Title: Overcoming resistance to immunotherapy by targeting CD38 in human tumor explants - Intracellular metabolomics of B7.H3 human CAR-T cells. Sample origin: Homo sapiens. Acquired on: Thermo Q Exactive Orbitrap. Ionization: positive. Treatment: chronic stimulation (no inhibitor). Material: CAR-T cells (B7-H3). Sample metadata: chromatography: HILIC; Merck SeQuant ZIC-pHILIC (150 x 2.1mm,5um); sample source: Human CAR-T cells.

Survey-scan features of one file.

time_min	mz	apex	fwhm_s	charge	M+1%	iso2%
4.60	128.034	2.0e6	6	-	-	-
4.62	114.066	1.9e7	14	1	5	-
4.64	117.085	7.8e7	15	1	4	-
4.64	129.066	4.7e6	14	1	6	-
4.64	129.105	3.7e6	5	-	-	-
4.64	212.103	3.3e6	19	1	12	-
4.64	201.087	3.1e6	24	1	10	-
4.64	405.134	2.8e6	13	1	17	-
4.64	291.060	2.3e6	21	1	17	-
4.66	311.038	1.2e7	19	1	14	3
4.66	85.076	4.1e6	5	-	-	-
4.66	98.071	3.0e6	5	-	-	-
4.66	392.119	2.2e6	19	-	-	-
4.68	148.061	2.1e7	10	-	-	-
4.68	128.034	2.0e6	9	-	-	-
4.70	289.056	1.2e8	21	1	12	-
4.70	215.103	9.4e6	16	1	9	-
4.70	327.012	2.1e6	19	1	16	7
4.71	278.087	3.1e6	19	1	11	4
4.71	436.109	3.1e6	21	1	19	-
4.75	83.061	3.9e6	10	-	-	-
4.75	85.076	2.9e6	5	-	-	-
4.83	464.162	1.2e7	15	1	15	3
4.83	173.045	5.5e6	24	1	8	-
4.83	250.092	5.1e6	24	-	-	-
4.83	155.034	4.3e6	23	1	8	-
4.83	278.114	3.0e6	21	1	18	-
4.89	120.081	1.1e7	16	1	9	-
4.91	176.114	1.5e8	16	1	0	-
4.91	129.105	8.6e7	16	-	-	-
4.91	166.087	1.4e7	17	1	10	-
4.91	175.111	1.1e7	16	-	-	-
4.91	128.102	6.5e6	16	-	-	-
4.93	120.066	8.5e6	15	-	-	-
4.93	230.114	4.2e6	19	-	-	-
4.95	83.061	4.6e6	20	-	-	-
5.00	73.076	5.0e6	5	-	-	-
5.00	112.087	3.4e6	8	-	-	-
5.00	98.071	2.8e6	5	-	-	-
5.02	157.061	1.3e7	33	1	7	-
5.02	287.088	2.8e6	37	-	-	-
5.04	120.066	1.1e7	8	-	-	-
5.04	124.087	8.2e6	8	1	6	-
5.04	129.066	3.4e6	13	-	-	-
5.10	231.098	4.2e7	26	1	10	1
5.10	187.108	1.9e7	15	1	8	-
5.12	104.071	5.6e6	15	-	-	-
5.16	111.081	6.2e6	26	1	8	-
5.16	124.063	3.5e6	9	1	7	27
5.18	140.107	9.7e6	16	1	8	-
5.20	148.061	6.4e7	60	1	6	-
5.20	158.118	5.7e7	16	1	9	-
5.20	120.066	1.2e7	22	1	5	-
5.20	291.119	5.8e6	20	1	14	3
5.20	104.071	5.2e6	16	1	6	-
5.20	204.087	4.3e6	28	1	9	-
5.20	167.082	2.7e6	23	1	8	-
5.20	186.076	2.4e6	23	1	9	-
5.20	252.034	2.0e6	57	-	-	-
5.22	185.092	5.1e7	20	1	9	1
5.22	137.046	4.0e6	16	1	8	-
5.26	102.055	2.4e6	42	-	-	-
5.32	202.071	1.7e7	19	1	10	-
5.33	137.071	1.3e7	17	1	7	-
5.33	142.050	3.0e6	16	1	8	-
5.35	155.082	8.9e6	19	1	8	-
5.35	130.159	4.9e6	107	-	-	-
5.35	83.061	4.0e6	49	-	-	-
5.35	154.098	3.9e6	17	1	8	-
5.37	173.092	1.5e8	15	1	8	1
5.37	92.110	5.6e6	5	-	-	-
5.37	73.076	2.6e6	9	-	-	-
5.43	120.066	9.6e6	7	-	-	-
5.53	139.119	7.5e7	17	1	0	-
5.53	132.102	2.4e7	19	1	6	-
5.53	92.110	1.3e7	15	-	-	-
5.53	86.097	5.3e6	15	1	5	-
5.53	85.076	4.0e6	3	-	-	-
5.53	138.116	3.3e6	16	-	-	-
5.61	230.114	7.4e6	19	1	10	-
5.62	153.066	2.2e6	22	1	9	-
5.76	204.123	2.6e7	19	1	10	1
5.84	217.119	1.9e6	14	1	9	-
5.88	119.090	3.8e6	6	-	-	-
5.90	195.038	3.1e6	15	1	7	-
5.90	162.076	2.3e6	26	-	-	-
5.92	215.067	3.6e6	54	-	-	-
5.92	311.168	2.9e6	18	1	9	-
5.94	73.076	2.1e6	5	-	-	-
5.96	120.066	4.2e6	20	-	-	-
5.98	118.086	1.4e8	8	1	0	-
5.99	139.119	7.0e7	19	1	0	-
5.99	86.097	5.9e6	18	1	5	-
6.01	92.110	1.6e7	16	-	-	-
6.01	119.090	8.8e6	14	1	2	-
6.01	217.082	2.7e6	14	1	10	-
6.01	73.076	2.1e6	6	-	-	-
6.05	83.061	3.5e6	86	-	-	-
6.13	277.103	2.0e6	18	-	-	-
6.15	128.954	2.0e6	84	-	-	-
6.17	133.072	8.5e6	13	1	3	-
6.17	92.110	5.1e6	6	-	-	-
6.19	155.054	2.2e7	14	1	4	-
6.21	173.056	1.1e7	15	1	7	-
6.21	150.059	4.4e6	7	-	-	-
6.31	102.055	3.9e6	11	-	-	-
6.33	150.059	6.4e6	13	1	6	5
6.33	90.055	2.6e6	8	-	-	-
6.33	188.071	2.2e6	19	-	-	-
6.35	156.072	7.0e7	20	-	-	-
6.35	138.049	2.3e7	20	-	-	-
6.35	184.108	5.7e6	20	1	9	-
6.35	142.098	4.8e6	9	-	-	-
6.35	109.064	3.9e6	20	-	-	-
6.35	155.069	3.4e6	19	-	-	-
6.35	158.068	3.2e6	20	-	-	-
6.37	203.103	4.4e7	15	1	9	4
6.38	125.071	7.4e6	15	1	7	-
6.40	142.098	4.9e6	13	1	7	-
6.40	167.082	4.7e6	23	-	-	-
6.42	120.066	5.3e6	32	-	-	-
6.46	146.118	3.9e7	11	1	8	-
6.46	172.108	1.1e7	15	1	8	-
6.52	102.055	6.5e6	26	-	-	-
6.56	141.066	3.7e6	7	1	7	-
6.56	159.077	3.4e6	16	1	7	-
6.58	90.055	4.7e6	23	-	-	-
6.58	232.082	2.1e6	22	1	12	-
6.62	141.066	3.6e6	8	-	-	-
6.64	166.098	7.2e6	6	-	-	-
6.66	119.082	3.1e6	29	1	5	-
6.68	166.108	2.4e6	14	1	6	-
6.76	166.098	1.3e7	7	1	8	-
6.78	227.087	5.9e6	14	1	6	-
6.78	225.135	2.3e6	20	1	12	-
6.83	144.982	1.9e6	210	-	-	-
6.93	287.088	6.9e6	13	1	12	-
6.93	195.038	2.3e6	15	1	6	-
6.97	245.077	7.3e7	8	1	10	1
6.97	155.082	4.3e6	16	1	9	-
6.97	350.099	3.2e6	6	1	18	-
6.97	358.125	2.5e6	9	1	16	-
6.99	256.093	1.2e8	8	1	11	1
6.99	257.077	6.5e7	7	1	11	1
6.99	276.072	1.3e7	6	1	11	28
6.99	275.088	1.2e7	8	1	10	-
6.99	214.071	9.0e6	7	1	9	-
6.99	201.087	7.9e6	9	1	10	-
6.99	340.114	6.2e6	7	1	17	-
6.99	127.050	6.1e6	7	1	5	-
6.99	184.108	5.6e6	9	-	-	-
6.99	347.109	5.5e6	7	1	13	-
6.99	212.103	4.8e6	8	1	9	-
6.99	167.082	4.5e6	8	1	10	-
6.99	124.063	3.2e6	7	1	6	-
6.99	149.071	2.7e6	7	-	-	-
6.99	121.076	2.5e6	6	-	-	-
6.99	186.040	2.4e6	7	1	11	-
6.99	289.103	2.4e6	7	1	13	-
6.99	214.082	2.1e6	7	-	-	-
6.99	323.088	2.0e6	6	1	18	-
6.99	137.071	2.0e6	47	-	-	-
7.01	139.050	1.0e7	8	1	6	-
7.01	190.108	5.7e6	9	1	9	-
7.01	154.050	2.5e6	7	-	-	-
7.01	171.077	2.3e6	9	1	7	-
7.01	228.098	2.2e6	21	1	12	-
7.01	353.119	2.1e6	13	1	9	8
7.03	173.056	4.6e6	15	1	7	-
7.03	104.071	3.9e6	47	-	-	-
7.03	202.119	3.6e6	24	1	10	-
7.03	322.104	2.4e6	15	1	16	-
7.03	369.093	2.3e6	9	1	22	-
7.05	120.066	2.6e7	5	-	-	-
7.05	118.086	1.1e7	7	-	-	-
7.09	157.061	4.2e7	10	1	7	1
7.09	124.087	2.3e6	85	1	9	-
7.11	170.093	5.7e6	13	1	9	-
7.12	292.114	2.7e6	10	1	12	-
7.14	124.100	4.8e7	12	-	-	-
7.14	118.086	1.6e7	14	1	5	-
7.14	77.091	1.1e7	12	-	-	-
7.18	303.082	1.0e7	12	1	12	2
7.18	88.076	8.5e6	15	1	5	-
7.18	84.045	2.9e6	7	1	6	-
7.22	278.124	2.0e6	12	1	15	-
7.24	120.066	1.4e8	15	1	0	1
7.24	102.055	1.1e7	15	1	5	-
7.24	121.069	6.8e6	15	1	8	-
7.24	84.045	3.4e6	8	1	5	-
7.24	103.039	2.6e6	15	-	-	-
7.36	122.085	3.4e8	14	1	0	-
7.36	121.081	1.2e7	14	-	-	-
7.36	117.074	7.1e6	14	1	2	-
7.36	229.082	5.3e6	15	1	10	-
7.36	121.088	2.2e6	14	1	15	21
7.38	116.071	1.2e8	14	1	0	-
7.38	75.076	1.2e7	13	-	-	-
7.38	70.065	2.5e6	13	1	7	-
7.43	83.061	3.3e6	10	-	-	-
7.45	257.077	7.1e6	14	1	11	-
7.49	247.093	2.9e7	15	1	9	1
7.49	175.072	3.7e6	19	1	8	-
7.49	279.059	2.4e6	13	1	13	-
7.55	184.108	6.4e6	16	1	8	-
7.57	256.093	4.9e8	15	1	11	1
7.57	212.103	4.5e7	15	1	10	1
7.57	263.076	3.2e7	20	1	11	-
7.57	257.090	4.5e6	15	-	-	-
7.57	166.098	4.2e6	20	-	-	-
7.57	115.039	3.0e6	19	1	9	-
7.57	136.076	2.2e6	14	1	13	-
7.57	124.087	1.9e6	13	-	-	-
7.59	245.066	1.1e7	19	1	12	-
7.61	182.082	7.3e6	14	1	11	-
7.61	83.061	2.8e6	8	-	-	-
7.61	256.104	2.6e6	15	-	-	-
7.61	122.081	1.9e6	12	1	8	-
7.63	192.109	6.8e7	13	-	-	-
7.63	145.100	1.7e7	13	-	-	-
7.63	174.085	1.4e7	14	-	-	-
7.63	130.068	5.7e6	13	-	-	-
7.63	191.106	4.0e6	13	-	-	-
7.63	156.075	2.9e6	13	-	-	-
7.63	127.076	2.8e6	9	-	-	-
7.63	114.092	2.0e6	5	-	-	-
7.65	187.072	5.4e6	17	1	9	-
7.65	104.071	3.9e6	8	-	-	-
7.65	285.058	2.8e6	21	-	-	-
7.67	203.103	3.7e6	8	-	-	-
7.70	189.087	8.5e6	13	1	7	-
7.70	118.086	7.6e6	26	-	-	-
7.70	171.077	3.5e6	14	1	8	-
7.72	162.113	2.7e7	5	-	-	-
7.72	217.082	1.3e7	17	1	9	-
7.72	202.119	6.7e6	19	-	-	-
7.84	120.066	1.3e7	33	-	-	-
7.86	162.113	7.4e7	8	1	8	1
7.90	146.118	1.2e7	12	1	7	-
7.90	118.086	7.7e6	46	-	-	-
7.90	185.092	2.6e6	35	1	10	-
7.92	170.129	2.1e6	23	1	9	-
7.94	89.035	4.1e6	12	-	-	-
7.96	274.104	2.8e7	19	1	11	1
7.98	156.029	5.5e6	16	1	7	-
7.98	230.114	4.8e6	20	-	-	-
7.98	236.014	2.5e6	29	-	-	-
8.00	104.071	6.2e6	60	-	-	-
8.00	83.061	3.1e6	72	-	-	-
8.03	275.088	8.3e6	20	-	-	-
8.03	229.082	5.5e6	14	-	-	-
8.05	155.045	9.6e6	13	1	6	-
8.05	173.056	2.3e6	14	1	7	-
8.07	195.038	6.7e6	13	1	8	-
8.15	219.098	6.1e6	15	1	10	-
8.15	168.077	5.8e6	13	1	8	-
8.15	261.108	2.2e6	10	1	12	-
8.19	232.082	4.0e6	14	1	10	-
8.21	172.067	3.2e7	12	-	-	-
8.21	166.054	7.0e6	10	1	6	5
8.21	154.044	3.1e6	12	-	-	-
8.29	106.086	2.9e6	16	1	5	-
8.29	225.048	2.1e6	8	1	8	-
8.30	203.067	1.8e7	12	1	8	-
8.30	185.056	6.4e6	12	1	7	-
8.30	167.045	2.7e6	12	-	-	-
8.32	187.072	1.4e7	10	1	7	-
8.34	180.087	1.4e8	10	1	7	1
8.36	162.076	2.4e6	12	1	8	-
8.38	214.071	1.7e7	10	1	10	1
8.38	178.071	3.3e6	9	1	6	-
8.38	244.093	1.9e6	13	1	8	-
8.40	277.103	4.7e6	16	1	12	-
8.44	217.082	1.7e7	10	1	8	-
8.44	155.045	5.7e6	12	1	6	-
8.44	258.110	5.6e6	12	1	10	-
8.44	275.088	4.6e6	13	1	10	-
8.44	74.097	4.3e6	16	1	6	-
8.44	250.092	2.0e6	63	-	-	-
8.46	234.077	3.7e6	66	1	8	-
8.46	143.045	2.0e6	10	-	-	-
8.50	244.082	4.9e7	10	1	11	1
8.53	212.095	8.3e7	18	1	7	4
8.53	274.104	7.5e6	20	-	-	-
8.53	239.139	4.2e6	36	1	13	-
8.57	202.035	1.1e7	9	1	8	-
8.57	230.114	2.6e6	17	1	10	-
8.59	319.077	7.9e6	13	1	13	3
8.63	236.014	2.7e6	16	-	-	-
8.65	219.098	5.1e6	15	1	9	-
8.69	192.051	3.3e7	18	1	7	1
8.71	713.068	1.3e7	13	1	9	79
8.71	711.071	1.1e7	13	1	7	-
8.71	717.062	6.0e6	13	1	6	39
8.71	709.074	5.2e6	13	1	7	-
8.71	338.051	4.1e6	13	-	-	-
8.71	499.058	3.5e6	13	-	-	-
8.71	446.054	3.4e6	13	-	-	-
8.71	340.048	3.3e6	13	-	-	-
8.71	444.057	3.2e6	13	-	-	-
8.71	497.061	2.4e6	14	-	-	-
8.71	174.040	2.4e6	18	-	-	-
8.71	448.051	2.3e6	14	-	-	-
8.71	336.054	2.0e6	13	-	-	-
8.73	501.055	2.5e6	13	-	-	-
8.78	120.066	1.1e7	26	-	-	-
8.78	187.069	3.3e6	12	-	-	-
8.78	102.055	2.6e6	21	-	-	-
8.78	78.067	2.6e6	10	-	-	-
8.80	165.088	1.6e8	16	1	1	-
8.80	125.076	2.7e7	10	-	-	-
8.80	118.079	2.6e7	15	-	-	-
8.80	156.077	1.6e7	7	1	7	-
8.80	440.062	7.2e6	5	1	20	-
8.80	233.077	5.8e6	15	-	-	-
8.80	244.093	5.2e6	7	1	9	-
8.80	107.066	4.2e6	9	-	-	-
8.80	110.071	2.1e6	15	1	11	-
8.82	164.085	5.5e6	15	-	-	-
8.82	164.091	2.7e6	14	-	-	-
8.82	133.080	2.3e6	3	-	-	-
8.84	362.084	2.3e7	9	1	11	2
8.84	361.088	5.4e6	9	-	-	-
8.84	284.107	4.3e6	11	-	-	-
8.84	255.109	2.5e6	15	-	-	-
8.86	336.088	1.4e7	11	1	9	3
8.88	258.099	4.1e6	10	-	-	-
8.90	132.077	9.9e7	13	1	4	-
8.90	441.164	7.6e7	13	1	20	3
8.90	280.092	1.7e7	11	1	8	-
8.90	90.055	3.2e6	7	-	-	-
8.92	94.062	3.3e6	5	-	-	-
8.92	125.000	2.3e6	14	-	-	-
8.94	258.110	7.1e8	14	1	9	1
8.94	259.108	2.4e6	14	-	-	-
8.96	132.066	3.3e7	12	1	5	1
8.96	184.074	4.3e6	14	1	7	-
8.96	432.144	2.2e6	8	1	13	-
8.98	90.055	4.3e6	9	-	-	-
9.00	211.019	3.2e6	13	1	6	-
9.01	94.062	1.2e7	10	-	-	-
9.01	129.066	4.8e6	12	1	7	-
9.05	105.111	3.3e6	5	-	-	-
9.07	275.088	1.6e7	13	1	11	2
9.07	109.076	2.3e6	27	1	8	-
9.09	118.086	5.3e6	7	-	-	-
9.15	104.107	8.4e7	6	-	-	-
9.15	191.067	2.8e6	37	-	-	-
9.19	131.053	2.4e6	5	-	-	-
9.21	104.107	8.4e7	8	1	6	-
9.21	146.093	7.5e6	12	1	5	-
9.21	348.071	2.0e6	10	1	12	-
9.23	197.092	5.5e6	19	1	10	-
9.23	214.119	1.9e6	17	1	10	-
9.27	228.098	2.2e6	15	-	-	-
9.29	147.077	1.3e8	13	1	6	1
9.29	130.050	1.2e8	13	1	5	-
9.29	84.045	5.2e6	9	1	6	-
9.29	171.077	3.9e6	14	1	9	-
9.32	249.108	5.2e7	15	1	10	1
9.32	664.117	4.5e6	12	1	25	7
9.32	123.055	4.4e6	12	1	7	-
9.32	83.061	2.7e6	14	-	-	-
9.38	126.022	2.3e7	12	1	2	5
9.40	90.055	2.9e6	5	-	-	-
9.44	133.061	1.0e7	9	1	4	-
9.46	423.112	1.8e7	10	1	14	4
9.46	420.108	3.2e6	10	1	18	8
9.48	90.055	5.4e6	8	1	4	-
9.48	114.092	5.2e6	35	1	8	-
9.48	118.079	2.7e6	23	-	-	-
9.48	445.094	2.0e6	10	1	15	-
9.54	263.088	2.0e7	12	1	10	2
9.55	132.102	1.9e7	106	-	-	-
9.55	104.071	1.2e7	14	1	5	-
9.55	95.061	5.1e6	22	1	7	-
9.55	86.060	1.9e6	12	-	-	-
9.57	118.086	6.3e6	49	-	-	-
9.57	274.104	5.0e6	19	1	11	-
9.57	83.061	2.8e6	27	-	-	-
9.57	112.087	2.0e6	22	1	6	-
9.59	144.077	5.3e6	16	-	-	-
9.61	302.099	4.8e6	15	1	12	-
9.65	100.087	2.2e6	19	1	5	-
9.69	308.091	2.2e7	10	1	11	4
9.69	311.095	1.2e7	12	1	9	4
9.69	110.057	3.9e6	5	-	-	-
9.69	330.073	2.4e6	12	1	13	-
9.71	399.145	2.2e6	14	1	19	-
9.75	110.057	4.4e6	6	-	-	-
9.75	106.050	2.0e6	10	-	-	-
9.77	216.063	3.8e6	10	1	5	-
9.77	84.045	3.2e6	3	-	-	-
9.85	130.050	5.3e7	12	1	5	1
9.85	136.064	9.0e6	10	-	-	-
9.85	84.045	7.2e6	6	1	4	-
9.87	148.061	1.7e8	12	1	0	1
9.87	154.074	3.0e7	12	-	-	-
9.87	149.064	9.3e6	12	1	15	-
9.87	102.055	6.2e6	8	1	5	-
